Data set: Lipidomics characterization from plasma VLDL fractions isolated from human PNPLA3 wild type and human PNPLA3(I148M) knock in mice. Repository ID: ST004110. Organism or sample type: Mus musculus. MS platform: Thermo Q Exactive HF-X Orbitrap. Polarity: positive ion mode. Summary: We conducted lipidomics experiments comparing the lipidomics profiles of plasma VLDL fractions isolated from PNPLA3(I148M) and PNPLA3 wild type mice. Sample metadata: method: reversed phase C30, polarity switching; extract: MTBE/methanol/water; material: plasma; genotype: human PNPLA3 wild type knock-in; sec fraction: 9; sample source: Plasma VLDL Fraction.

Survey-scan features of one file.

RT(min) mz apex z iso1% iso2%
14.41 277.2019 1.1e5 - - -
14.41 246.1204 9.9e4 - - -
14.43 229.1046 1.5e5 - - -
14.43 605.5986 1.5e5 - - -
14.43 243.0193 1.3e5 - - -
14.43 240.1530 1.3e5 - - -
14.43 331.0314 1.2e5 - - -
14.43 536.5041 1.1e5 - - -
14.43 321.2642 1.0e5 - - -
14.44 256.1906 1.3e5 - - -
14.44 285.2980 1.1e5 - - -
14.45 585.4771 1.6e5 - - -
14.45 266.1474 1.2e5 - - -
14.45 218.1080 1.1e5 - - -
14.47 537.5359 3.3e5 1 50 -
14.47 665.4605 1.2e5 - - -
14.47 240.1899 1.1e5 - - -
14.47 251.2230 1.1e5 - - -
14.47 217.1196 1.1e5 - - -
14.48 224.9131 1.6e5 - - -
14.48 421.3518 1.5e5 - - -
14.48 251.4587 1.4e5 - - -
14.48 747.5235 1.3e5 - - -
14.50 1158.0122 2.9e5 1 70 -
14.50 288.9218 2.0e5 - - -
14.50 283.2128 1.6e5 - - -
14.50 1112.9676 1.1e5 - - -
14.50 329.1569 1.0e5 - - -
14.51 1067.9437 2.7e5 - - -
14.51 245.9631 2.7e5 - - -
14.51 246.2140 2.0e5 - - -
14.51 245.9712 1.9e5 - - -
14.51 1053.9274 1.4e5 - - -
14.51 225.1961 1.3e5 - - -
14.51 629.5033 1.1e5 - - -
14.51 293.1968 1.1e5 - - -
14.51 251.7098 1.0e5 - - -
14.53 1041.9290 3.1e5 - - -
14.53 998.8874 3.0e5 1 62 -
14.53 961.8917 1.9e5 - - -
